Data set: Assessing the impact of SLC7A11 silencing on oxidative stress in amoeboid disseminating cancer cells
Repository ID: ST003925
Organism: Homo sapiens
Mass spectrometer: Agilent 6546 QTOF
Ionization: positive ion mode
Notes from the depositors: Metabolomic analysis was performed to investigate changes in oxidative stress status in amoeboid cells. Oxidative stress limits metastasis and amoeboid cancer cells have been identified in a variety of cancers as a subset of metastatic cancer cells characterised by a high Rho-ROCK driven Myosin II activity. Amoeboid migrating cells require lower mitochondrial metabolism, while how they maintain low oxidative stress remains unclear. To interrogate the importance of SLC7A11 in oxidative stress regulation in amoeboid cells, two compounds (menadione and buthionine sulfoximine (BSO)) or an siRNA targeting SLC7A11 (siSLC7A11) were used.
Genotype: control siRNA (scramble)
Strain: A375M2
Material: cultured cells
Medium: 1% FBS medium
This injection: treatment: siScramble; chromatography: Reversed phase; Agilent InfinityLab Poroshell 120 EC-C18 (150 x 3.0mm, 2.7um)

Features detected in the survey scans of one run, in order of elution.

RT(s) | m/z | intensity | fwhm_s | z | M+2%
1019 | 340.237 | 1.1e4 | 8 | 2 | -
1019 | 339.805 | 9.3e3 | 8 | 3 | -
1019 | 340.218 | 8.4e3 | 10 | - | -
1019 | 339.785 | 8.0e3 | 8 | - | -
1019 | 126.090 | 6.7e3 | 9 | - | -
1019 | 339.930 | 6.6e3 | 7 | - | -
1020 | 339.848 | 8.6e3 | 6 | - | -
1020 | 547.353 | 6.9e3 | 42 | - | -
1020 | 339.792 | 5.8e3 | 8 | - | -
1020 | 340.038 | 5.5e3 | 9 | - | -
1020 | 340.100 | 5.2e3 | 6 | - | -
1021 | 369.186 | 1.4e4 | 6 | 1 | -
1021 | 786.595 | 7.0e3 | 54 | - | -
1023 | 524.368 | 1.9e4 | 44 | 1 | -
1023 | 519.173 | 7.1e3 | 5 | - | -
1023 | 403.198 | 6.7e3 | 9 | - | -
1024 | 466.397 | 2.1e4 | 5 | 1 | -
1024 | 298.309 | 1.0e4 | 5 | - | -
1024 | 403.196 | 8.3e3 | 9 | 1 | -
1024 | 277.176 | 8.1e3 | 11 | 1 | -
1024 | 343.329 | 7.8e3 | 6 | - | -
1024 | 209.152 | 6.7e3 | 6 | - | -
1024 | 761.584 | 5.4e3 | 59 | 1 | -
1024 | 231.134 | 5.2e3 | 6 | - | -
1025 | 449.146 | 2.1e4 | 5 | 1 | -
1025 | 365.312 | 1.3e4 | 6 | 1 | -
1025 | 316.319 | 1.1e4 | 6 | - | -
1025 | 354.338 | 1.1e4 | 53 | - | -
1025 | 429.181 | 8.9e3 | 6 | 1 | -
1025 | 587.301 | 7.4e3 | 22 | 1 | -
1025 | 468.377 | 7.1e3 | 5 | - | -
1025 | 539.397 | 6.3e3 | 9 | - | -
1026 | 371.325 | 1.5e4 | 7 | 1 | -
1026 | 490.359 | 1.1e4 | 5 | - | -
1026 | 393.307 | 9.7e3 | 6 | - | -
1026 | 537.206 | 7.3e3 | 5 | - | -
1026 | 372.308 | 7.0e3 | 5 | - | -
1026 | 555.384 | 5.7e3 | 8 | - | -
1026 | 309.090 | 5.4e3 | 5 | - | -
1027 | 338.261 | 5.1e3 | 8 | - | -
1028 | 515.354 | 6.8e3 | 9 | - | -
1028 | 493.371 | 6.1e3 | 8 | - | -
1030 | 513.264 | 9.6e3 | 19 | 1 | -
1030 | 416.350 | 7.2e3 | 6 | - | -
1030 | 402.234 | 5.1e3 | 6 | - | -
1031 | 456.196 | 9.0e3 | 12 | 1 | -
1031 | 264.267 | 5.2e3 | 5 | - | -
1032 | 380.253 | 6.7e3 | 6 | - | -
1032 | 355.243 | 5.3e3 | 10 | - | -
1033 | 554.409 | 5.1e3 | 8 | - | -
1034 | 319.056 | 1.7e4 | 10 | - | -
1034 | 448.348 | 7.0e3 | 8 | 1 | -
1035 | 426.367 | 2.5e4 | 8 | 1 | -
1036 | 315.155 | 1.3e4 | 7 | 1 | -
1036 | 265.178 | 8.5e3 | 7 | - | -
1036 | 423.196 | 5.8e3 | 7 | - | -
1036 | 551.176 | 5.4e3 | 5 | - | -
1037 | 256.299 | 1.2e4 | 6 | - | -
1037 | 507.196 | 1.2e4 | 7 | 1 | -
1037 | 467.188 | 6.2e3 | 18 | - | -
1038 | 103.955 | 1.5e4 | 251 | - | -
1038 | 412.351 | 1.3e4 | 7 | - | -
1038 | 532.407 | 6.2e3 | 20 | - | -
1039 | 474.257 | 2.0e4 | 6 | 1 | -
1039 | 460.267 | 1.3e4 | 6 | 1 | -
1039 | 119.085 | 1.1e4 | 6 | - | -
1039 | 281.137 | 5.4e3 | 8 | - | -
1039 | 135.080 | 5.4e3 | 5 | - | -
1039 | 432.236 | 5.2e3 | 7 | - | -
1041 | 293.293 | 8.6e3 | 5 | - | -
1041 | 225.147 | 7.7e3 | 47 | - | -
1041 | 285.105 | 6.8e3 | 5 | - | -
1041 | 323.182 | 6.0e3 | 11 | - | -
1042 | 429.186 | 9.0e3 | 67 | - | -
1042 | 105.953 | 8.2e3 | 217 | - | -
1042 | 391.327 | 7.6e3 | 7 | - | -
1042 | 339.298 | 6.4e3 | 5 | - | -
1043 | 337.319 | 6.7e3 | 5 | - | -
1044 | 305.170 | 9.4e3 | 8 | 1 | -
1045 | 155.142 | 5.4e3 | 4 | - | -
1046 | 329.134 | 2.5e4 | 6 | 1 | -
1046 | 327.176 | 1.0e4 | 6 | - | -
1046 | 475.323 | 1.0e4 | 23 | 1 | -
1047 | 409.340 | 1.1e4 | 6 | 1 | -
1047 | 410.372 | 5.4e3 | 6 | - | -
1047 | 803.556 | 5.3e3 | 10 | - | -
1048 | 113.059 | 2.3e4 | 7 | - | -
1048 | 256.299 | 1.4e4 | 5 | - | -
1048 | 251.125 | 6.9e3 | 7 | - | -
1049 | 433.340 | 1.6e4 | 5 | 1 | -
1049 | 393.150 | 1.3e4 | 7 | 1 | -
1049 | 295.188 | 6.0e3 | 8 | - | -
1049 | 334.309 | 5.7e3 | 5 | - | -
1050 | 305.282 | 1.3e4 | 50 | - | -
1051 | 339.119 | 2.5e4 | 6 | 1 | 12
1051 | 195.101 | 1.9e4 | 6 | - | -
1051 | 167.106 | 1.6e4 | 6 | - | -
1051 | 339.152 | 1.2e4 | 7 | 1 | -
1051 | 448.216 | 8.2e3 | 7 | - | -
1051 | 329.228 | 7.4e3 | 10 | - | -
1051 | 105.069 | 6.9e3 | 7 | - | -
1051 | 117.069 | 5.8e3 | 7 | - | -
1052 | 104.106 | 1.7e4 | 22 | - | -
1052 | 371.275 | 5.1e3 | 17 | - | -
1053 | 468.306 | 1.6e4 | 7 | 1 | -
1053 | 359.145 | 1.6e4 | 6 | 1 | -
1053 | 529.354 | 1.2e4 | 12 | 1 | -
1053 | 191.142 | 1.1e4 | 7 | - | -
1053 | 325.318 | 5.2e3 | 8 | - | -
1054 | 490.287 | 1.7e4 | 7 | 1 | -
1054 | 271.077 | 6.6e3 | 5 | - | -
1055 | 325.095 | 7.2e3 | 6 | - | -
1055 | 337.320 | 7.0e3 | 4 | - | -
1056 | 547.344 | 6.1e3 | 11 | - | -
1056 | 354.355 | 5.8e3 | 7 | - | -
1056 | 251.162 | 5.7e3 | 6 | - | -
1056 | 367.141 | 5.1e3 | 6 | - | -
1057 | 194.117 | 1.5e4 | 6 | 1 | -
1057 | 256.262 | 1.3e4 | 34 | - | -
1057 | 351.176 | 1.1e4 | 7 | - | -
1057 | 963.497 | 7.1e3 | 7 | - | -
1057 | 355.173 | 5.2e3 | 11 | - | -
1057 | 311.324 | 5.1e3 | 11 | - | -
1058 | 335.218 | 1.2e4 | 18 | 1 | -
1058 | 504.340 | 9.2e3 | 33 | - | -
1059 | 343.150 | 1.2e4 | 7 | 1 | -
1059 | 482.358 | 1.2e4 | 25 | 1 | -
1059 | 546.278 | 7.5e3 | 16 | - | -
1059 | 279.191 | 5.8e3 | 12 | - | -
1059 | 491.129 | 5.3e3 | 4 | - | -
1060 | 919.474 | 2.1e4 | 6 | 1 | 21
1060 | 524.295 | 6.2e3 | 18 | 1 | -
1060 | 495.218 | 6.2e3 | 5 | - | -
1060 | 355.280 | 6.0e3 | 40 | - | -
1061 | 307.075 | 2.5e4 | 6 | 1 | -
1061 | 449.147 | 2.0e4 | 6 | 1 | -
1061 | 319.310 | 1.1e4 | 3 | - | -
1061 | 304.310 | 6.7e3 | 9 | - | -
1061 | 268.090 | 6.6e3 | 6 | - | -
1061 | 434.229 | 5.2e3 | 39 | - | -
1062 | 391.330 | 1.1e4 | 7 | 1 | -
1062 | 427.168 | 9.4e3 | 9 | 1 | -
1062 | 367.171 | 8.1e3 | 5 | - | -
1062 | 570.364 | 6.4e3 | 70 | - | -
1062 | 555.364 | 5.5e3 | 35 | - | -
1062 | 253.067 | 5.1e3 | 5 | - | -
1063 | 318.314 | 2.1e4 | 5 | - | -
1063 | 330.336 | 9.8e3 | 6 | - | -
1063 | 406.241 | 5.5e3 | 12 | - | -
1063 | 429.254 | 5.4e3 | 13 | - | -
1063 | 377.179 | 5.3e3 | 4 | - | -
1064 | 281.294 | 1.6e4 | 5 | 1 | -
1064 | 789.421 | 9.5e3 | 7 | 1 | -
1064 | 647.388 | 8.4e3 | 7 | 1 | -
1065 | 371.145 | 1.0e4 | 12 | 1 | -
1065 | 317.171 | 9.5e3 | 7 | - | -
1065 | 264.897 | 9.5e3 | 268 | - | -
1065 | 179.142 | 6.9e3 | 7 | - | -
1065 | 493.166 | 5.2e3 | 4 | - | -
1066 | 149.059 | 1.3e4 | 6 | - | -
1066 | 121.064 | 1.2e4 | 7 | - | -
1066 | 280.299 | 7.9e3 | 6 | - | -
1066 | 314.282 | 6.5e3 | 5 | - | -
1066 | 355.301 | 6.1e3 | 14 | - | -
1066 | 595.282 | 6.0e3 | 29 | - | -
1067 | 227.126 | 1.0e4 | 9 | - | -
1068 | 451.191 | 1.7e4 | 6 | 1 | -
1068 | 299.101 | 1.2e4 | 5 | 1 | -
1068 | 307.223 | 1.2e4 | 10 | 1 | -
1068 | 421.217 | 6.7e3 | 6 | - | -
1068 | 475.295 | 5.7e3 | 55 | - | -
1068 | 679.455 | 5.3e3 | 24 | - | -
1068 | 286.310 | 5.2e3 | 6 | - | -
1069 | 249.109 | 2.3e4 | 7 | 1 | -
1069 | 357.189 | 9.2e3 | 15 | - | -
1069 | 357.166 | 5.3e3 | 10 | - | -
1070 | 423.197 | 1.9e4 | 6 | 1 | -
1070 | 342.371 | 1.6e4 | 5 | 1 | -
1070 | 255.121 | 1.5e4 | 15 | - | -
1070 | 310.200 | 7.4e3 | 7 | 1 | -
1071 | 310.234 | 2.0e4 | 7 | 1 | -
1071 | 534.252 | 1.6e4 | 5 | 1 | -
1071 | 265.178 | 8.3e3 | 6 | - | -
1072 | 288.252 | 8.5e3 | 7 | 1 | -
1072 | 682.353 | 6.9e3 | 4 | 1 | -
1073 | 417.280 | 8.5e3 | 6 | - | -
1073 | 660.371 | 5.4e3 | 4 | - | -
1074 | 407.166 | 2.4e4 | 6 | 1 | -
1074 | 285.202 | 1.5e4 | 8 | 1 | -
1074 | 241.176 | 5.8e3 | 8 | - | -
1075 | 373.254 | 8.8e3 | 6 | - | -
1076 | 363.140 | 1.1e4 | 6 | - | -
1076 | 329.228 | 1.0e4 | 7 | - | -
1079 | 583.270 | 9.5e3 | 5 | 1 | -
1080 | 337.233 | 1.9e4 | 9 | 1 | -
1080 | 943.660 | 6.3e3 | 26 | - | -
1081 | 507.218 | 2.1e4 | 9 | 1 | -
1081 | 497.277 | 9.6e3 | 68 | - | -
1081 | 493.164 | 6.9e3 | 6 | - | -
1081 | 251.126 | 6.3e3 | 9 | - | -
1082 | 457.152 | 1.8e4 | 7 | 1 | -
1082 | 273.108 | 6.8e3 | 7 | - | -
1082 | 435.355 | 5.8e3 | 6 | - | -
1082 | 430.388 | 5.6e3 | 15 | - | -
1083 | 963.500 | 1.9e4 | 6 | 1 | 24
1083 | 519.258 | 1.2e4 | 58 | - | -
1083 | 397.140 | 8.9e3 | 6 | - | -
1083 | 113.059 | 6.5e3 | 29 | - | -
1083 | 322.269 | 5.4e3 | 7 | - | -
1084 | 550.251 | 1.3e4 | 6 | 1 | -
1084 | 528.269 | 1.2e4 | 6 | 1 | -
1084 | 300.288 | 1.2e4 | 7 | 1 | -
1084 | 301.152 | 5.1e3 | 17 | - | -
1085 | 381.259 | 1.8e4 | 17 | 1 | -
1085 | 425.285 | 8.6e3 | 8 | - | -
1085 | 534.288 | 5.5e3 | 7 | - | -
1085 | 572.233 | 5.3e3 | 5 | - | -
1085 | 249.156 | 5.1e3 | 51 | - | -
1086 | 539.244 | 2.5e4 | 7 | 1 | -
1086 | 249.182 | 1.3e4 | 7 | 1 | -
1086 | 385.341 | 8.9e3 | 6 | - | -
1086 | 914.518 | 7.0e3 | 6 | 1 | -
1086 | 935.446 | 6.0e3 | 5 | - | -
1086 | 381.276 | 5.2e3 | 23 | - | -
1087 | 367.129 | 8.7e3 | 6 | - | -
1087 | 555.397 | 7.3e3 | 10 | - | -
1087 | 349.196 | 6.1e3 | 16 | - | -
1087 | 279.097 | 6.0e3 | 7 | - | -
1087 | 429.263 | 5.3e3 | 45 | - | -
1087 | 469.180 | 5.2e3 | 14 | - | -
1088 | 268.298 | 1.3e4 | 5 | - | -
1088 | 520.268 | 9.3e3 | 13 | 1 | -
1088 | 465.206 | 8.0e3 | 6 | - | -
1088 | 415.301 | 7.0e3 | 25 | - | -
1088 | 650.417 | 6.9e3 | 41 | 2 | -
1088 | 572.328 | 6.8e3 | 22 | 1 | -
1089 | 520.250 | 2.5e4 | 4 | 1 | -
1089 | 448.252 | 2.4e4 | 13 | 1 | -
1089 | 548.272 | 1.2e4 | 6 | 1 | -
1089 | 526.289 | 9.8e3 | 7 | - | -
1089 | 621.297 | 6.2e3 | 36 | 1 | -
1089 | 527.293 | 5.8e3 | 4 | - | -
1090 | 451.170 | 1.6e4 | 6 | 1 | -
1090 | 341.194 | 1.4e4 | 5 | - | -
1090 | 516.303 | 1.1e4 | 7 | 1 | -
1090 | 225.111 | 1.1e4 | 6 | - | -
1090 | 349.181 | 6.9e3 | 128 | - | -
1090 | 395.204 | 6.8e3 | 6 | - | -
1090 | 171.101 | 6.5e3 | 5 | - | -
1091 | 312.361 | 1.3e4 | 6 | - | -
1091 | 494.322 | 1.0e4 | 8 | 1 | -
1091 | 367.366 | 8.5e3 | 6 | - | -
1091 | 580.339 | 7.1e3 | 6 | 1 | -
1091 | 550.347 | 5.2e3 | 25 | 1 | -
1092 | 337.160 | 2.1e4 | 16 | - | -
1092 | 303.155 | 1.8e4 | 9 | 1 | -
1092 | 490.262 | 7.1e3 | 6 | - | -
1092 | 475.363 | 5.5e3 | 7 | - | -
1092 | 209.152 | 5.2e3 | 10 | - | -
1093 | 357.145 | 8.6e3 | 12 | - | -
1093 | 643.280 | 6.8e3 | 26 | - | -
1093 | 383.124 | 5.9e3 | 6 | - | -
1094 | 283.262 | 9.5e3 | 6 | - | -
1094 | 286.879 | 7.4e3 | 138 | - | -
1094 | 365.112 | 5.8e3 | 9 | - | -
1094 | 773.396 | 5.5e3 | 6 | 1 | -
1095 | 579.269 | 5.5e3 | 6 | - | -
1095 | 532.335 | 5.1e3 | 20 | - | -
1096 | 422.260 | 9.5e3 | 7 | - | -
1096 | 359.145 | 7.3e3 | 4 | - | -
1096 | 303.062 | 6.7e3 | 8 | - | -
1096 | 427.387 | 6.1e3 | 4 | - | -
1097 | 524.272 | 2.5e4 | 7 | 1 | -
1097 | 400.340 | 1.6e4 | 5 | 1 | -
1097 | 546.256 | 1.4e4 | 7 | 1 | -
1097 | 340.355 | 1.1e4 | 5 | - | -
1097 | 523.212 | 1.1e4 | 8 | 1 | -
1097 | 701.267 | 9.2e3 | 5 | - | -
1097 | 727.377 | 7.3e3 | 7 | 1 | -
1097 | 241.176 | 6.7e3 | 6 | - | -
1098 | 502.291 | 2.3e4 | 6 | 1 | -
1098 | 167.070 | 2.3e4 | 7 | 1 | -
1098 | 119.085 | 2.1e4 | 6 | - | -
1098 | 483.196 | 1.0e4 | 9 | 1 | -
1098 | 361.272 | 7.0e3 | 7 | - | -
1098 | 338.164 | 5.9e3 | 13 | - | -
1098 | 453.370 | 5.4e3 | 9 | 1 | -
1099 | 323.158 | 2.6e4 | 6 | 1 | -
1099 | 446.236 | 8.2e3 | 10 | 1 | -
1099 | 459.131 | 5.4e3 | 6 | - | -
1100 | 554.367 | 8.0e3 | 16 | - | -
1100 | 839.282 | 5.8e3 | 7 | - | -
1100 | 629.252 | 5.2e3 | 15 | - | -
1101 | 408.291 | 2.1e4 | 5 | - | -
1101 | 599.235 | 1.5e4 | 6 | 1 | -
1101 | 661.271 | 1.4e4 | 7 | 1 | -
1101 | 321.165 | 5.5e3 | 10 | - | -
1102 | 606.396 | 5.9e3 | 10 | - | -
1102 | 363.213 | 5.8e3 | 12 | - | -
1102 | 625.927 | 5.1e3 | 33 | 2 | -
1103 | 407.166 | 2.5e4 | 6 | 1 | -
1103 | 673.207 | 1.1e4 | 5 | 1 | -
1103 | 205.158 | 1.1e4 | 9 | - | -
1103 | 277.178 | 7.0e3 | 8 | - | -
1103 | 533.363 | 6.5e3 | 13 | - | -
1103 | 270.314 | 5.7e3 | 8 | - | -
1103 | 944.661 | 5.1e3 | 23 | - | -
1104 | 381.144 | 1.3e4 | 6 | 1 | -
1104 | 221.116 | 8.4e3 | 13 | - | -
1105 | 551.243 | 5.8e3 | 6 | - | -
1105 | 351.215 | 5.1e3 | 5 | - | -
1106 | 315.155 | 1.2e4 | 8 | 1 | -
1106 | 373.366 | 6.8e3 | 39 | - | -
1107 | 365.192 | 1.8e4 | 6 | 1 | 21
1107 | 428.371 | 1.2e4 | 5 | - | -
1107 | 389.171 | 7.7e3 | 6 | - | -
1107 | 628.906 | 7.6e3 | 24 | 2 | -
1108 | 433.338 | 1.0e4 | 5 | - | -
1108 | 426.356 | 8.2e3 | 5 | - | -
1109 | 372.345 | 1.3e4 | 5 | - | -
1109 | 337.073 | 9.9e3 | 6 | - | -
1109 | 369.188 | 6.2e3 | 11 | - | -
1109 | 425.211 | 5.7e3 | 7 | - | -
1110 | 282.278 | 2.0e4 | 27 | 1 | -
1110 | 653.358 | 1.3e4 | 6 | 1 | -
1110 | 317.170 | 1.1e4 | 6 | - | -
1110 | 628.404 | 8.7e3 | 30 | 1 | -
1110 | 566.319 | 7.0e3 | 8 | - | -
1110 | 798.583 | 6.2e3 | 14 | - | -
1110 | 539.244 | 5.8e3 | 4 | - | -
1110 | 502.323 | 5.2e3 | 33 | - | -
1110 | 544.336 | 5.1e3 | 8 | - | -
1111 | 511.249 | 8.0e3 | 30 | 1 | -
1111 | 360.338 | 7.6e3 | 6 | - | -
1111 | 359.198 | 7.4e3 | 6 | - | -
1111 | 209.152 | 6.7e3 | 5 | - | -
1111 | 397.139 | 6.4e3 | 6 | - | -
1111 | 519.077 | 6.3e3 | 5 | - | -
1112 | 324.361 | 1.1e4 | 4 | - | -
1112 | 397.160 | 6.8e3 | 5 | - | -
1112 | 381.181 | 5.3e3 | 6 | - | -
1113 | 480.342 | 5.8e3 | 32 | - | -
1113 | 367.207 | 5.3e3 | 7 | - | -
1114 | 223.110 | 1.4e4 | 6 | 1 | -
1115 | 326.658 | 1.4e4 | 4 | - | -
1115 | 326.636 | 1.3e4 | 5 | - | -
1115 | 326.679 | 1.3e4 | 4 | - | -
1115 | 326.838 | 7.5e3 | 4 | - | -
1115 | 568.338 | 6.2e3 | 6 | - | -
1116 | 340.185 | 7.7e3 | 10 | - | -
1116 | 604.377 | 7.1e3 | 6 | 1 | -
1116 | 590.319 | 5.1e3 | 7 | - | -
1117 | 495.217 | 8.1e3 | 5 | - | -
1119 | 429.165 | 7.5e3 | 6 | - | -
1119 | 929.668 | 7.2e3 | 24 | 1 | -
1119 | 451.228 | 6.8e3 | 5 | - | -
1120 | 353.134 | 1.3e4 | 6 | - | -
1120 | 550.287 | 1.2e4 | 5 | 1 | -
1120 | 528.306 | 9.1e3 | 6 | 1 | -
1120 | 437.213 | 7.5e3 | 4 | - | -
1120 | 603.914 | 5.5e3 | 20 | - | -
1120 | 425.208 | 5.4e3 | 9 | - | -
1121 | 599.235 | 1.2e4 | 5 | - | -
1121 | 573.169 | 7.8e3 | 4 | 1 | -
1121 | 572.270 | 7.8e3 | 5 | - | -
1121 | 592.260 | 6.3e3 | 9 | 1 | -
1121 | 739.477 | 5.7e3 | 6 | - | -
1121 | 807.571 | 5.6e3 | 13 | - | -
1122 | 359.239 | 1.5e4 | 7 | 1 | 21
1122 | 236.028 | 1.0e4 | 6 | - | -
1122 | 606.391 | 1.0e4 | 34 | 2 | -
1122 | 340.392 | 9.1e3 | 4 | - | -
1122 | 322.345 | 6.0e3 | 31 | - | -
1122 | 737.495 | 5.7e3 | 15 | - | -
1123 | 209.152 | 1.9e4 | 7 | - | -
1124 | 819.513 | 1.7e4 | 41 | - | -
1124 | 695.451 | 7.7e3 | 6 | 1 | -
1124 | 416.371 | 7.6e3 | 7 | - | -
1124 | 737.501 | 5.5e3 | 10 | - | -
1125 | 481.252 | 1.4e4 | 55 | 1 | -
1125 | 205.158 | 7.2e3 | 10 | - | -
1125 | 333.313 | 7.2e3 | 44 | - | -
1125 | 440.406 | 6.6e3 | 4 | - | -
1126 | 387.269 | 7.4e3 | 7 | - | -
1127 | 299.218 | 9.3e3 | 8 | - | -
1127 | 527.252 | 8.7e3 | 5 | - | -
1127 | 113.132 | 8.4e3 | 44 | - | -
1128 | 820.516 | 1.1e4 | 39 | 1 | 29
1128 | 651.425 | 1.0e4 | 6 | 1 | -
1128 | 526.310 | 5.2e3 | 31 | - | -
1128 | 646.469 | 5.2e3 | 6 | 1 | -
1128 | 504.304 | 5.1e3 | 8 | - | -
1129 | 548.292 | 5.9e3 | 26 | - | -
1130 | 584.379 | 1.3e4 | 29 | - | -
1130 | 437.343 | 6.2e3 | 49 | - | -
1130 | 341.151 | 5.3e3 | 4 | - | -
1131 | 381.144 | 2.2e4 | 6 | 1 | -
1131 | 261.087 | 1.1e4 | 6 | - | -
1131 | 771.417 | 8.4e3 | 6 | - | -
1131 | 305.207 | 6.8e3 | 19 | - | -
